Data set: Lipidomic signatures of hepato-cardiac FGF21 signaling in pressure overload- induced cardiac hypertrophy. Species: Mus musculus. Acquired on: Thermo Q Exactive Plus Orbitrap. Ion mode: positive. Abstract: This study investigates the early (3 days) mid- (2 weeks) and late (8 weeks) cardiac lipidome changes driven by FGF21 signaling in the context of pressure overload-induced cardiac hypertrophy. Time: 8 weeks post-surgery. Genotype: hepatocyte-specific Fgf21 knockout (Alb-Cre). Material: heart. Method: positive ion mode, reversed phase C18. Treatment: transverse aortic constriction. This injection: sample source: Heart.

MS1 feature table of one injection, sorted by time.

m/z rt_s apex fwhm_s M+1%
996.8017 919 1.7e6 11 -
896.7712 923 6.0e7 5 62
994.8447 923 1.8e7 5 -
938.8183 923 1.8e7 5 -
870.7558 923 1.2e7 7 62
920.7714 925 2.1e7 6 65
946.7869 925 1.4e7 6 69
484.3849 925 2.0e6 359 -
1044.8604 927 4.0e6 13 -
972.8017 927 1.5e6 11 -
922.7872 934 7.7e6 5 -
948.7999 934 5.1e6 13 66
846.7558 937 1.1e7 7 57
898.7867 939 1.1e8 9 -
872.7714 939 1.1e8 7 61
940.8337 939 2.7e7 5 -
235.1918 939 4.9e6 43 15
264.2182 939 4.1e6 82 -
186.1239 939 4.0e6 59 -
252.1231 939 3.6e6 363 -
816.7201 939 1.8e6 13 -
179.1374 939 1.4e6 358 -
923.7903 941 6.7e6 7 65
896.7714 941 6.4e6 7 65
1022.8754 941 1.8e6 11 -
950.8155 950 1.6e6 11 -
874.7870 955 7.8e7 5 -
229.1741 955 2.6e6 207 -
200.1397 955 2.6e6 82 -
528.4115 955 2.4e6 289 -
748.5428 955 2.2e6 289 -
202.1188 955 1.3e6 141 -
177.1237 968 2.6e6 162 -
162.1125 975 1.4e6 18 -
221.1762 982 4.1e6 14 -
264.2182 984 3.2e6 18 -
177.1237 1000 2.4e6 7 -
221.1762 1010 3.8e6 9 -
162.1126 1016 1.5e6 52 -
162.1125 1042 1.7e6 21 -
264.2183 1050 3.2e6 61 -
221.1762 1053 4.4e6 92 -
225.1792 1060 3.5e6 354 -
216.1597 1062 1.6e6 368 -
162.1126 1071 1.5e6 27 -
264.2182 1078 3.3e6 27 -
162.1124 1078 1.5e6 9 -
162.1124 1087 1.5e6 18 -
557.3991 1088 2.1e6 244 -
277.2274 1088 1.8e6 362 -
543.3836 1088 1.7e6 238 -
242.2114 1088 1.3e6 357 -
259.2097 1094 1.5e6 364 -
283.1652 1103 1.4e6 335 -
236.1651 1105 2.1e6 300 -
162.1126 1108 1.6e6 37 -
168.1022 1112 1.3e6 307 -
221.1761 1115 4.5e6 13 -
190.1593 1115 1.3e6 366 -
174.1128 1119 5.0e6 360 -
199.1524 1119 2.5e6 401 -
440.3585 1119 1.5e6 361 -
264.2182 1121 3.4e6 37 -
311.1965 1122 1.6e6 313 -
156.1025 1124 1.7e6 370 -
296.2331 1124 1.6e6 305 -
306.2652 1129 1.5e7 349 20
234.1854 1129 4.9e6 360 -
272.2219 1129 2.9e6 368 -
296.2219 1129 2.6e6 363 -
333.2761 1129 2.5e6 254 -
279.1704 1129 1.3e6 346 -
347.2918 1131 3.7e6 272 -
195.1131 1131 2.1e6 317 -
239.1947 1131 2.0e6 361 -
792.5693 1131 1.8e6 359 -
160.0759 1131 1.3e6 359 -
271.2017 1131 1.3e6 348 -
224.1758 1133 2.7e7 354 -
162.1279 1133 1.1e7 364 14
258.2064 1133 8.9e6 370 -
184.1697 1133 7.7e6 392 13
244.1908 1133 6.4e6 362 -
572.4376 1133 2.9e6 361 -
616.4639 1133 2.9e6 361 -
704.5165 1133 2.7e6 361 -
660.4902 1133 2.7e6 359 39
159.1044 1133 1.5e6 293 -
836.5955 1133 1.4e6 273 -
292.2495 1135 4.2e7 279 16
176.1436 1135 2.2e7 353 13
292.2132 1135 1.0e7 363 16
284.2332 1135 9.7e6 281 16
263.2118 1135 5.2e6 362 -
220.1698 1135 4.4e6 303 -
206.1541 1135 4.4e6 338 -
332.2809 1135 3.6e6 278 -
226.1995 1135 3.4e6 367 -
257.1860 1135 3.4e6 351 -
258.1813 1135 3.0e6 104 -
253.1547 1135 2.9e6 356 -
298.2488 1135 2.9e6 251 -
297.2172 1135 2.1e6 350 -
267.1703 1135 2.0e6 317 -
297.1808 1135 1.9e6 348 -
269.2223 1135 1.4e6 369 -
198.1855 1135 1.4e6 368 -
203.1545 1136 8.7e7 360 -
237.1599 1136 2.5e7 360 15
217.1701 1136 2.4e7 314 14
256.2019 1136 2.3e7 317 13
270.2176 1136 1.3e7 351 14
241.1911 1136 1.3e7 352 13
261.1962 1136 8.8e6 283 17
237.1961 1136 6.3e6 350 -
177.1234 1136 5.9e6 9 -
283.2492 1136 5.4e6 253 -
306.2177 1136 4.0e6 147 -
306.2288 1136 4.0e6 350 -
231.1857 1136 3.9e6 308 -
243.1704 1136 3.8e6 328 -
249.1962 1136 3.3e6 361 -
215.1392 1136 3.3e6 354 -
191.1398 1136 3.0e6 16 -
295.2016 1136 1.9e6 269 -
267.2066 1136 1.6e6 356 -
281.1860 1136 1.6e6 350 -
309.2172 1136 1.4e6 273 -
236.1759 1138 8.8e7 253 13
332.3311 1138 2.5e7 16 24
277.2024 1138 2.0e7 145 18
242.1863 1138 1.8e7 19 13
179.1181 1138 1.6e7 354 10
174.1280 1138 1.1e7 359 13
199.1807 1138 9.7e6 345 -
360.3625 1138 9.5e6 35 -
233.1650 1138 7.1e6 258 -
293.2223 1138 6.1e6 16 -
230.1501 1138 6.1e6 10 -
280.2495 1138 5.3e6 65 -
190.1230 1138 5.3e6 19 -
308.2332 1138 4.7e6 213 -
229.1548 1138 4.3e6 245 -
244.1657 1138 4.1e6 19 -
153.1025 1138 4.0e6 317 -
201.1600 1138 3.7e6 361 -
218.1542 1138 3.6e6 7 -
235.1443 1138 3.6e6 314 -
247.1442 1138 3.4e6 10 -
260.1758 1138 3.2e6 17 -
294.2175 1138 3.2e6 54 -
188.1436 1138 3.2e6 7 -
282.1812 1138 3.1e6 24 -
268.2019 1138 3.0e6 290 -
216.1345 1138 2.9e6 10 -
201.1389 1138 2.9e6 9 -
192.1232 1138 2.9e6 15 -
284.2443 1138 2.9e6 10 -
321.2762 1138 2.4e6 19 -
296.1968 1138 2.4e6 163 -
268.1656 1138 2.3e6 19 -
256.1809 1138 2.3e6 17 -
204.1386 1138 2.1e6 14 -
275.2119 1138 2.0e6 145 -
309.2284 1138 1.8e6 54 -
239.1390 1138 1.8e6 283 -
250.1551 1138 1.7e6 46 -
225.1235 1138 1.5e6 127 -
275.1755 1138 1.5e6 108 -
265.1547 1138 1.4e6 352 -
320.2333 1138 1.4e6 361 -
256.1656 1138 1.3e6 15 -
335.2441 1138 1.2e6 223 -
222.1603 1140 1.6e8 12 12
191.1545 1140 1.5e8 21 13
177.1389 1140 9.0e7 17 11
163.1231 1140 7.3e7 7 11
228.1708 1140 4.5e7 15 12
211.1806 1140 3.9e7 245 13
197.1651 1140 3.5e7 15 11
176.1185 1140 2.3e7 7 -
165.1389 1140 2.3e7 15 11
260.2122 1140 1.9e7 12 18
195.1494 1140 1.9e7 325 12
278.2339 1140 1.6e7 90 14
208.1810 1140 1.6e7 14 14
225.2073 1140 1.4e7 14 -
210.1966 1140 1.4e7 285 13
151.1232 1140 1.4e7 15 10
238.1551 1140 1.3e7 21 13
160.1123 1140 1.3e7 182 11
193.1338 1140 1.2e7 304 13
275.2231 1140 1.2e7 14 19
291.2542 1140 1.1e7 10 -
179.1544 1140 1.1e7 17 12
284.3311 1140 1.1e7 7 -
211.1443 1140 1.1e7 218 12
161.1075 1140 1.0e7 245 20
255.2179 1140 1.0e7 14 16
180.1497 1140 9.5e6 23 -
167.1181 1140 8.6e6 354 -
254.2226 1140 8.5e6 10 -
182.1655 1140 8.3e6 37 -
231.1493 1140 7.8e6 12 -
290.2227 1140 7.6e6 17 14
227.1867 1140 7.4e6 14 -
287.2118 1140 7.3e6 8 -
240.2070 1140 7.2e6 14 -
259.1806 1140 7.0e6 10 -
190.1342 1140 6.8e6 14 -
208.1447 1140 6.5e6 17 -
175.1233 1140 6.1e6 21 -
273.2074 1140 5.9e6 111 -
307.2604 1140 5.8e6 10 -
252.1707 1140 5.8e6 26 -
269.1760 1140 5.5e6 7 -
290.2339 1140 5.5e6 290 -
166.1341 1140 5.4e6 15 -
233.1762 1140 5.3e6 14 -
291.2179 1140 5.3e6 120 -
300.2070 1140 5.2e6 12 -
280.2019 1140 5.0e6 17 -
220.1447 1140 4.9e6 285 -
281.2335 1140 4.9e6 15 -
202.1188 1140 4.9e6 10 -
206.1290 1140 4.4e6 10 -
253.2386 1140 4.3e6 12 -
266.1863 1140 4.3e6 104 -
287.2230 1140 4.3e6 14 -
150.1280 1140 4.2e6 161 -
267.1815 1140 4.2e6 23 -
261.2074 1140 4.1e6 14 -
247.1806 1140 4.0e6 303 -
274.2278 1140 3.8e6 12 -
288.2434 1140 3.8e6 12 -
185.2014 1140 3.6e6 12 -
164.1185 1140 3.6e6 46 -
301.2386 1140 3.5e6 259 -
284.2121 1140 3.5e6 8 -
176.1074 1140 3.5e6 12 -
246.1602 1140 3.4e6 24 -
152.1184 1140 3.4e6 14 -
279.2285 1140 3.3e6 7 -
240.2182 1140 3.3e6 10 -
224.2122 1140 3.2e6 12 -
274.1914 1140 3.2e6 17 -
276.2179 1140 3.1e6 14 -
261.1599 1140 3.1e6 17 -
178.1076 1140 3.0e6 10 -
167.1545 1140 2.9e6 152 -
293.2448 1140 2.8e6 15 -
277.1913 1140 2.8e6 131 -
201.1236 1140 2.7e6 23 -
305.2336 1140 2.7e6 81 -
268.2382 1140 2.7e6 10 -
278.1976 1140 2.6e6 49 -
183.1131 1140 2.6e6 19 -
303.2179 1140 2.6e6 14 -
314.2226 1140 2.5e6 12 -
288.2070 1140 2.5e6 14 -
264.1707 1140 2.5e6 223 -
259.1918 1140 2.5e6 14 -
292.2021 1140 2.5e6 23 -
278.1863 1140 2.4e6 42 -
346.2602 1140 2.4e6 8 -
294.2651 1140 2.3e6 14 -
171.1858 1140 2.3e6 10 -
281.1972 1140 2.3e6 69 -
254.1863 1140 2.3e6 238 -
302.2227 1140 2.2e6 12 -
219.1606 1140 2.2e6 113 -
317.2336 1140 2.1e6 12 -
318.2653 1140 2.1e6 100 -
270.1964 1140 2.1e6 12 -
254.1499 1140 2.1e6 14 -
289.2023 1140 2.1e6 15 -
227.1391 1140 2.1e6 37 -
304.2383 1140 2.1e6 14 -
316.2383 1140 2.0e6 10 -
298.2277 1140 2.0e6 7 -
295.2492 1140 1.9e6 14 -
216.1497 1140 1.9e6 17 -
303.2543 1140 1.8e6 53 -
279.2542 1140 1.8e6 12 -
157.0974 1140 1.8e6 19 -
361.3075 1140 1.7e6 7 -
318.2289 1140 1.7e6 14 -
285.1920 1140 1.7e6 12 -
340.3938 1140 1.6e6 7 -
198.1240 1140 1.6e6 10 -
236.1397 1140 1.6e6 17 -
331.2493 1140 1.5e6 58 -
322.2489 1140 1.5e6 8 -
268.2131 1140 1.5e6 16 -
319.2493 1140 1.4e6 53 -
150.0916 1140 1.4e6 295 -
180.1134 1140 1.4e6 31 -
280.1656 1140 1.4e6 115 -
264.1820 1140 1.4e6 19 -
279.1815 1140 1.3e6 28 -
170.1290 1140 1.3e6 15 -
246.1966 1141 6.0e7 10 15
276.2071 1141 4.6e7 14 18
237.1711 1141 4.3e7 15 13
194.1654 1141 3.7e7 17 12
241.2023 1141 3.3e7 14 12
232.1810 1141 3.0e7 12 15
277.2386 1141 2.9e7 12 17
263.2230 1141 2.4e7 14 18
249.2074 1141 2.1e7 14 14
248.2122 1141 2.0e7 12 17
264.2182 1141 1.9e7 14 14
196.1811 1141 1.8e7 12 13
265.2023 1141 1.8e7 14 12
251.1866 1141 1.7e7 46 13
250.2026 1141 1.5e7 14 12
245.1650 1141 1.4e7 10 -
235.1919 1141 1.4e7 12 -
206.1654 1141 1.3e7 17 12
211.1917 1141 1.2e7 12 -
195.1858 1141 1.2e7 12 -
192.1497 1141 1.1e7 15 -
248.1759 1141 1.1e7 23 14
229.1701 1141 1.1e7 10 -
253.1659 1141 1.0e7 19 -
193.1701 1141 1.0e7 14 12
262.1915 1141 1.0e7 17 17
234.1966 1141 9.8e6 10 -
237.2073 1141 9.8e6 12 -
212.1759 1141 9.4e6 15 -
223.1918 1141 9.2e6 15 -
279.2179 1141 9.0e6 26 16
220.1811 1141 8.6e6 14 -
251.2230 1141 8.6e6 14 18
262.2278 1141 8.6e6 10 -
267.2542 1141 8.5e6 15 14
221.1763 1141 8.1e6 28 -
213.1599 1141 7.9e6 19 -
253.2023 1141 7.8e6 21 13
196.1447 1141 7.7e6 19 -
210.1603 1141 7.6e6 24 -
278.2227 1141 7.5e6 15 -
197.2014 1141 7.0e6 10 -
214.1552 1141 6.7e6 19 -
266.2338 1141 6.1e6 14 -
226.1915 1141 6.1e6 14 -
197.1287 1141 6.0e6 303 -
239.1866 1141 5.8e6 26 -
280.2131 1141 5.6e6 15 -
295.2604 1141 5.6e6 12 -
184.1446 1141 5.5e6 17 -
198.1603 1141 5.4e6 17 -
293.2335 1141 5.1e6 17 -
267.2179 1141 4.9e6 15 -
200.1397 1141 4.9e6 23 -
154.1340 1141 4.9e6 15 -
249.1711 1141 4.8e6 23 -
239.2230 1141 4.8e6 14 -
224.1395 1141 4.8e6 17 -
207.1858 1141 4.8e6 14 -
236.1868 1141 4.4e6 14 -
182.1291 1141 4.4e6 26 -
263.1755 1141 4.4e6 17 -
247.1918 1141 4.4e6 15 -
263.1867 1141 4.3e6 24 -
181.1701 1141 4.2e6 17 -
265.2386 1141 4.1e6 15 -
294.2289 1141 3.9e6 17 -
168.1497 1141 3.9e6 17 -
157.1701 1141 3.6e6 14 -
238.2025 1141 3.3e6 12 -
243.1857 1141 3.3e6 10 -
225.1710 1141 3.3e6 19 -
209.2014 1141 3.2e6 12 -
212.1395 1141 3.1e6 19 -
307.2492 1141 3.0e6 12 -
289.2387 1141 3.0e6 12 -
226.1551 1141 3.0e6 23 -
266.1975 1141 2.9e6 17 -
296.2444 1141 2.7e6 12 -
292.2385 1141 2.7e6 15 -
269.1859 1141 2.7e6 136 -
255.1815 1141 2.7e6 17 -
209.1762 1141 2.5e6 14 -
207.1606 1141 2.4e6 12 -
221.2015 1141 2.4e6 10 -
281.2447 1141 2.3e6 12 -
252.1818 1141 2.3e6 19 -
305.2699 1141 2.2e6 10 -
262.2027 1141 2.1e6 10 -
222.1699 1141 2.1e6 28 -
269.1971 1141 2.1e6 15 -
308.2445 1141 2.1e6 163 -
224.1869 1141 2.0e6 12 -
235.1555 1141 2.0e6 28 -
193.1450 1141 1.9e6 14 -
212.2122 1141 1.9e6 10 -
304.2132 1141 1.8e6 16 -
211.1556 1141 1.8e6 17 -
223.1553 1141 1.7e6 19 -
286.2277 1141 1.6e6 8 -
297.2285 1141 1.6e6 21 -
295.2128 1141 1.6e6 51 -
282.2288 1141 1.6e6 15 -
236.2122 1141 1.5e6 23 -
282.2175 1141 1.4e6 24 -
320.2446 1141 1.4e6 69 -
187.1079 1141 1.4e6 16 -
309.2760 1141 1.4e6 12 -
264.2071 1143 2.3e7 14 15
186.1240 1143 1.0e7 26 -
168.1134 1143 4.1e6 26 -
283.2128 1143 1.8e6 46 -
